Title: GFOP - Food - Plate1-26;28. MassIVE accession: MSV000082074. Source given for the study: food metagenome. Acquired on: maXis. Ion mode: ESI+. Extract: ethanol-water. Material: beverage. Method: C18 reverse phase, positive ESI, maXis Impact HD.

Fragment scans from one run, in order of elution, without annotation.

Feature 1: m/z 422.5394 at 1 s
MZ 149.013, ab 999; MZ 131.002, ab 685; MZ 167.024, ab 442; MZ 98.975, ab 155

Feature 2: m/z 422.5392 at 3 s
MZ 131.001, ab 999; MZ 149.011, ab 953; MZ 297.486, ab 272; MZ 167.022, ab 250; MZ 307.489, ab 174; MZ 318.491, ab 139; MZ 376.507, ab 136; MZ 327.505, ab 114; MZ 337.500, ab 114

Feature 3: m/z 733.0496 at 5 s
MZ 622.029, ab 999; MZ 644.015, ab 514; MZ 377.016, ab 440; MZ 149.012, ab 364; MZ 131.001, ab 311; MZ 167.022, ab 188; MZ 623.025, ab 121; MZ 602.017, ab 82; MZ 150.018, ab 65; MZ 397.031, ab 51

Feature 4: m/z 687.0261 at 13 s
MZ 145.050, ab 999; MZ 163.060, ab 747; MZ 325.113, ab 307; MZ 127.039, ab 226; MZ 365.106, ab 177; MZ 85.029, ab 126; MZ 527.158, ab 120; MZ 347.092, ab 108; MZ 146.053, ab 86; MZ 345.103, ab 82

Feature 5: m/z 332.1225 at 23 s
MZ 205.054, ab 999; MZ 149.060, ab 996; MZ 191.038, ab 731; MZ 170.033, ab 706; MZ 214.060, ab 672; MZ 161.028, ab 595; MZ 140.022, ab 546; MZ 182.034, ab 538; MZ 219.018, ab 517; MZ 201.006, ab 514

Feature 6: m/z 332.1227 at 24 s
MZ 191.038, ab 999; MZ 149.060, ab 797; MZ 182.033, ab 704; MZ 200.044, ab 651; MZ 201.008, ab 639; MZ 205.053, ab 570; MZ 214.060, ab 542; MZ 219.018, ab 514; MZ 161.027, ab 431; MZ 140.022, ab 414

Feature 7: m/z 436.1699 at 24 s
MZ 231.084, ab 999; MZ 145.049, ab 124; MZ 163.060, ab 102; MZ 180.086, ab 98; MZ 214.060, ab 77; MZ 205.054, ab 70; MZ 228.075, ab 64; MZ 191.038, ab 62; MZ 127.038, ab 48; MZ 232.087, ab 48

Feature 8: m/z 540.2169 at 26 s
MZ 228.075, ab 999; MZ 214.059, ab 674; MZ 205.055, ab 429; MZ 191.039, ab 320; MZ 200.044, ab 293; MZ 332.123, ab 198; MZ 182.034, ab 129; MZ 309.102, ab 75; MZ 223.065, ab 68; MZ 237.080, ab 63

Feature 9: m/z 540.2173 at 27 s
MZ 228.075, ab 999; MZ 214.060, ab 690; MZ 205.055, ab 414; MZ 191.039, ab 396; MZ 200.044, ab 345; MZ 332.123, ab 196; MZ 182.034, ab 164; MZ 223.065, ab 77; MZ 309.101, ab 68; MZ 237.080, ab 65

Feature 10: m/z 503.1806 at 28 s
MZ 191.039, ab 999; MZ 272.065, ab 991; MZ 200.043, ab 873; MZ 145.049, ab 845; MZ 295.086, ab 713; MZ 311.063, ab 659; MZ 214.060, ab 599; MZ 163.060, ab 590; MZ 293.055, ab 564; MZ 127.038, ab 540

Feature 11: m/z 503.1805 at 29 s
MZ 311.065, ab 999; MZ 272.064, ab 923; MZ 295.085, ab 909; MZ 200.044, ab 886; MZ 191.039, ab 777; MZ 145.050, ab 684; MZ 293.054, ab 662; MZ 214.059, ab 628; MZ 283.070, ab 366; MZ 127.038, ab 330

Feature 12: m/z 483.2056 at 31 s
MZ 275.110, ab 999; MZ 231.084, ab 194; MZ 276.113, ab 127; MZ 203.052, ab 41; MZ 214.059, ab 30; MZ 277.114, ab 25; MZ 200.044, ab 24; MZ 232.088, ab 17; MZ 229.065, ab 15; MZ 191.039, ab 13

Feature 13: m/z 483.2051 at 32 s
MZ 275.110, ab 999; MZ 231.084, ab 216; MZ 276.113, ab 114; MZ 203.053, ab 51; MZ 214.059, ab 40; MZ 200.043, ab 36; MZ 191.038, ab 22; MZ 232.088, ab 21; MZ 277.116, ab 19; MZ 229.066, ab 12

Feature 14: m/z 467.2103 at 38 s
MZ 245.100, ab 999; MZ 213.074, ab 180; MZ 246.102, ab 110; MZ 227.088, ab 73; MZ 200.043, ab 30; MZ 243.083, ab 17; MZ 214.074, ab 16; MZ 275.111, ab 14

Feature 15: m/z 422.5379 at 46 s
MZ 245.099, ab 999; MZ 213.072, ab 184; MZ 227.086, ab 75; MZ 203.053, ab 65; MZ 131.002, ab 48; MZ 246.107, ab 34; MZ 152.993, ab 29; MZ 167.024, ab 28

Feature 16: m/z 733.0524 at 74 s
MZ 622.026, ab 999; MZ 644.006, ab 608; MZ 149.010, ab 570; MZ 377.017, ab 538; MZ 131.001, ab 405; MZ 623.030, ab 327; MZ 167.024, ab 316; MZ 115.036, ab 138; MZ 386.014, ab 121

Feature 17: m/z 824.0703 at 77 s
MZ 203.053, ab 999; MZ 644.010, ab 483; MZ 645.014, ab 112; MZ 204.055, ab 74; MZ 622.031, ab 63; MZ 205.060, ab 32

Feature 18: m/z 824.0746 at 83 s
MZ 203.052, ab 999; MZ 644.013, ab 478; MZ 622.029, ab 118; MZ 645.009, ab 82; MZ 204.060, ab 76

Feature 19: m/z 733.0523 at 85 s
MZ 622.030, ab 999; MZ 644.011, ab 684; MZ 377.018, ab 561; MZ 131.001, ab 329; MZ 623.035, ab 255; MZ 149.012, ab 245; MZ 645.017, ab 115; MZ 641.005, ab 108; MZ 167.021, ab 102; MZ 602.037, ab 84

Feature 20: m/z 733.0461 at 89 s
MZ 622.025, ab 999; MZ 377.019, ab 418; MZ 644.007, ab 359; MZ 149.011, ab 221; MZ 130.996, ab 216; MZ 115.036, ab 141; MZ 386.020, ab 130; MZ 602.024, ab 122; MZ 623.034, ab 94; MZ 167.023, ab 88

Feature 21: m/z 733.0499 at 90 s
MZ 622.029, ab 999; MZ 377.015, ab 482; MZ 644.012, ab 352; MZ 623.029, ab 205; MZ 149.011, ab 201; MZ 131.003, ab 115; MZ 115.038, ab 106; MZ 641.007, ab 88

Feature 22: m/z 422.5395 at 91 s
MZ 149.012, ab 999; MZ 131.001, ab 887; MZ 167.021, ab 669; MZ 221.031, ab 321; MZ 393.971, ab 237; MZ 277.066, ab 198

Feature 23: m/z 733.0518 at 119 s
MZ 622.031, ab 999; MZ 377.018, ab 598; MZ 644.011, ab 421; MZ 149.011, ab 276; MZ 131.001, ab 266; MZ 167.023, ab 140; MZ 623.017, ab 101; MZ 602.028, ab 93; MZ 645.020, ab 70

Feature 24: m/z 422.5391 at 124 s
MZ 131.000, ab 999; MZ 149.011, ab 731; MZ 167.017, ab 242; MZ 112.991, ab 169

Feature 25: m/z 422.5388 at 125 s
MZ 149.011, ab 999; MZ 131.000, ab 875; MZ 167.021, ab 637; MZ 276.483, ab 267; MZ 327.500, ab 217

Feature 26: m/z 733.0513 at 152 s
MZ 622.026, ab 999; MZ 644.009, ab 574; MZ 131.001, ab 426; MZ 377.018, ab 385; MZ 149.010, ab 262; MZ 386.016, ab 129; MZ 623.026, ab 129; MZ 602.019, ab 118; MZ 645.022, ab 86; MZ 376.461, ab 69

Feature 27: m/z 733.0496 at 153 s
MZ 622.029, ab 999; MZ 644.014, ab 583; MZ 149.010, ab 487; MZ 377.015, ab 474; MZ 131.000, ab 315; MZ 167.023, ab 203; MZ 623.041, ab 164; MZ 602.018, ab 153; MZ 386.020, ab 110; MZ 376.440, ab 59

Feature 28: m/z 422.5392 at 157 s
MZ 131.000, ab 999; MZ 149.013, ab 926; MZ 167.022, ab 458; MZ 393.973, ab 245; MZ 98.979, ab 229

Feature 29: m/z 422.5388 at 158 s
MZ 131.001, ab 999; MZ 149.012, ab 885; MZ 167.025, ab 282; MZ 289.942, ab 163; MZ 180.987, ab 159; MZ 411.981, ab 157; MZ 140.068, ab 155; MZ 331.950, ab 151

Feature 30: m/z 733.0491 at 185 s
MZ 622.029, ab 999; MZ 149.013, ab 472; MZ 377.017, ab 458; MZ 644.011, ab 394; MZ 131.001, ab 282; MZ 167.021, ab 174; MZ 602.025, ab 160; MZ 386.024, ab 82; MZ 623.027, ab 66; MZ 385.471, ab 47

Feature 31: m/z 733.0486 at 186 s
MZ 622.028, ab 999; MZ 644.013, ab 460; MZ 377.017, ab 452; MZ 131.004, ab 426; MZ 149.010, ab 303; MZ 167.022, ab 274; MZ 623.031, ab 234; MZ 602.022, ab 178; MZ 645.017, ab 86; MZ 115.037, ab 72

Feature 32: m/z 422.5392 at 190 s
MZ 131.001, ab 999; MZ 149.009, ab 700; MZ 167.024, ab 430; MZ 317.995, ab 145; MZ 393.970, ab 129; MZ 331.958, ab 118

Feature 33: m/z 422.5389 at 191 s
MZ 149.010, ab 999; MZ 131.003, ab 658; MZ 167.020, ab 309; MZ 98.975, ab 158; MZ 331.951, ab 145; MZ 223.048, ab 99

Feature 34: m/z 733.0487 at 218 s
MZ 622.027, ab 999; MZ 377.015, ab 456; MZ 149.011, ab 326; MZ 131.001, ab 260; MZ 644.008, ab 232; MZ 623.031, ab 125; MZ 167.024, ab 103; MZ 602.016, ab 87; MZ 386.019, ab 66; MZ 624.053, ab 51

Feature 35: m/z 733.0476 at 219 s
MZ 622.027, ab 999; MZ 377.016, ab 394; MZ 644.010, ab 386; MZ 131.001, ab 256; MZ 149.011, ab 245; MZ 602.022, ab 150; MZ 167.023, ab 125; MZ 623.038, ab 121; MZ 645.004, ab 46

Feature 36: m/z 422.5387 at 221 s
MZ 149.012, ab 999; MZ 131.000, ab 865; MZ 167.023, ab 368; MZ 393.969, ab 152; MZ 413.979, ab 107; MZ 112.994, ab 99; MZ 373.960, ab 93

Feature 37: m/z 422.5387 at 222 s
MZ 131.002, ab 999; MZ 149.011, ab 980; MZ 167.022, ab 291; MZ 112.991, ab 163; MZ 393.970, ab 137; MZ 185.035, ab 135; MZ 415.976, ab 135; MZ 414.969, ab 131; MZ 150.015, ab 116; MZ 177.011, ab 114

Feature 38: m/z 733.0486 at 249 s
MZ 622.027, ab 999; MZ 377.017, ab 554; MZ 644.008, ab 426; MZ 149.012, ab 351; MZ 167.024, ab 218; MZ 131.002, ab 214; MZ 623.040, ab 156; MZ 602.021, ab 123; MZ 641.004, ab 104; MZ 645.012, ab 70

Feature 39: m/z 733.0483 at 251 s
MZ 622.026, ab 999; MZ 377.016, ab 638; MZ 149.011, ab 394; MZ 644.012, ab 380; MZ 131.002, ab 322; MZ 167.023, ab 158; MZ 623.031, ab 149; MZ 602.026, ab 138; MZ 386.019, ab 127; MZ 397.026, ab 83

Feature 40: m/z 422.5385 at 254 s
MZ 131.001, ab 999; MZ 149.011, ab 835; MZ 167.024, ab 249; MZ 393.966, ab 163; MZ 116.987, ab 120; MZ 413.965, ab 110; MZ 411.985, ab 108; MZ 415.971, ab 103; MZ 297.988, ab 87; MZ 98.973, ab 86

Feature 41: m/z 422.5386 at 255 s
MZ 131.001, ab 999; MZ 149.011, ab 998; MZ 167.023, ab 271; MZ 58.963, ab 195; MZ 331.956, ab 112; MZ 393.972, ab 110; MZ 415.962, ab 110; MZ 112.988, ab 109; MZ 98.976, ab 108; MZ 413.977, ab 108

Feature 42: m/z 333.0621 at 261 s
MZ 149.059, ab 999; MZ 333.060, ab 590; MZ 105.034, ab 254; MZ 150.062, ab 116; MZ 149.013, ab 79; MZ 130.999, ab 38

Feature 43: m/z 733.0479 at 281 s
MZ 622.031, ab 999; MZ 644.009, ab 519; MZ 377.018, ab 451; MZ 131.000, ab 235; MZ 623.028, ab 172; MZ 167.022, ab 168; MZ 149.011, ab 151; MZ 386.021, ab 123; MZ 602.021, ab 77; MZ 223.055, ab 65

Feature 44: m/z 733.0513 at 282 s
MZ 622.028, ab 999; MZ 644.010, ab 570; MZ 377.013, ab 362; MZ 130.998, ab 243; MZ 149.013, ab 242; MZ 623.025, ab 165; MZ 167.024, ab 149; MZ 386.022, ab 130; MZ 602.017, ab 116; MZ 645.009, ab 100

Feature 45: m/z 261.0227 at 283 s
MZ 149.013, ab 999; MZ 131.001, ab 780; MZ 167.023, ab 547; MZ 184.988, ab 95; MZ 166.975, ab 79; MZ 112.994, ab 65; MZ 118.998, ab 65; MZ 137.013, ab 58; MZ 223.047, ab 55; MZ 132.001, ab 49

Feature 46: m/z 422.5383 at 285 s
MZ 131.001, ab 999; MZ 149.011, ab 767; MZ 167.022, ab 681; MZ 393.966, ab 193; MZ 112.993, ab 171; MZ 98.976, ab 165; MZ 223.050, ab 134; MZ 331.957, ab 115

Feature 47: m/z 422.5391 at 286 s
MZ 149.012, ab 999; MZ 131.001, ab 694; MZ 167.022, ab 400; MZ 98.978, ab 165; MZ 289.944, ab 153; MZ 393.969, ab 117; MZ 297.992, ab 98; MZ 58.962, ab 95; MZ 333.950, ab 87; MZ 415.978, ab 87

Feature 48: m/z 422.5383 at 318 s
MZ 149.013, ab 999; MZ 131.002, ab 806; MZ 167.024, ab 450; MZ 393.972, ab 178; MZ 180.991, ab 136; MZ 112.992, ab 112; MZ 415.973, ab 112; MZ 331.956, ab 100

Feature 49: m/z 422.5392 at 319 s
MZ 131.001, ab 999; MZ 149.012, ab 933; MZ 167.024, ab 333; MZ 150.013, ab 144; MZ 112.991, ab 126; MZ 153.003, ab 125; MZ 393.969, ab 106; MZ 311.946, ab 105; MZ 312.958, ab 105

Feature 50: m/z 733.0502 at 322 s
MZ 622.029, ab 999; MZ 644.015, ab 936; MZ 377.018, ab 460; MZ 149.013, ab 344; MZ 131.002, ab 301; MZ 623.038, ab 194; MZ 645.029, ab 160

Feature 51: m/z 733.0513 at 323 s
MZ 622.028, ab 999; MZ 644.010, ab 581; MZ 377.016, ab 475; MZ 149.012, ab 289; MZ 131.000, ab 274; MZ 623.036, ab 262; MZ 167.022, ab 220; MZ 397.038, ab 167; MZ 602.010, ab 167; MZ 379.019, ab 127

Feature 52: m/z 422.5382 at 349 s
MZ 149.012, ab 999; MZ 131.001, ab 902; MZ 167.022, ab 401; MZ 415.967, ab 161; MZ 393.968, ab 139; MZ 116.988, ab 120; MZ 377.012, ab 106

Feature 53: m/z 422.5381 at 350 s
MZ 149.012, ab 999; MZ 131.001, ab 979; MZ 167.021, ab 736; MZ 297.991, ab 196; MZ 58.962, ab 158; MZ 98.975, ab 154; MZ 393.973, ab 145

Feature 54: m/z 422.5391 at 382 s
MZ 149.012, ab 999; MZ 131.002, ab 928; MZ 167.023, ab 521; MZ 98.976, ab 170; MZ 116.983, ab 155; MZ 112.991, ab 151; MZ 331.950, ab 112; MZ 307.993, ab 110

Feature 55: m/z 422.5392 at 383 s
MZ 149.011, ab 999; MZ 131.001, ab 927; MZ 167.021, ab 500; MZ 413.976, ab 148; MZ 373.962, ab 122; MZ 180.991, ab 104; MZ 289.938, ab 100

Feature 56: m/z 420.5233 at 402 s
MZ 149.010, ab 999; MZ 131.001, ab 879; MZ 167.021, ab 469; MZ 119.005, ab 163; MZ 135.002, ab 144

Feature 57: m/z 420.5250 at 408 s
MZ 149.012, ab 999; MZ 131.001, ab 516; MZ 167.022, ab 290; MZ 112.991, ab 172; MZ 333.951, ab 93

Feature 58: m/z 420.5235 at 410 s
MZ 149.011, ab 999; MZ 131.001, ab 923; MZ 415.974, ab 169; MZ 167.023, ab 164; MZ 413.977, ab 148

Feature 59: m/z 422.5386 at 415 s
MZ 131.001, ab 999; MZ 149.011, ab 903; MZ 167.023, ab 504; MZ 393.970, ab 279; MZ 415.973, ab 211; MZ 112.992, ab 156; MZ 276.988, ab 155; MZ 98.976, ab 126; MZ 162.977, ab 124; MZ 309.951, ab 123

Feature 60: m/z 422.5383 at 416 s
MZ 149.011, ab 999; MZ 131.002, ab 835; MZ 167.024, ab 598; MZ 112.988, ab 134; MZ 331.956, ab 118; MZ 373.970, ab 117; MZ 415.969, ab 117; MZ 413.974, ab 103; MZ 297.986, ab 102; MZ 393.969, ab 97
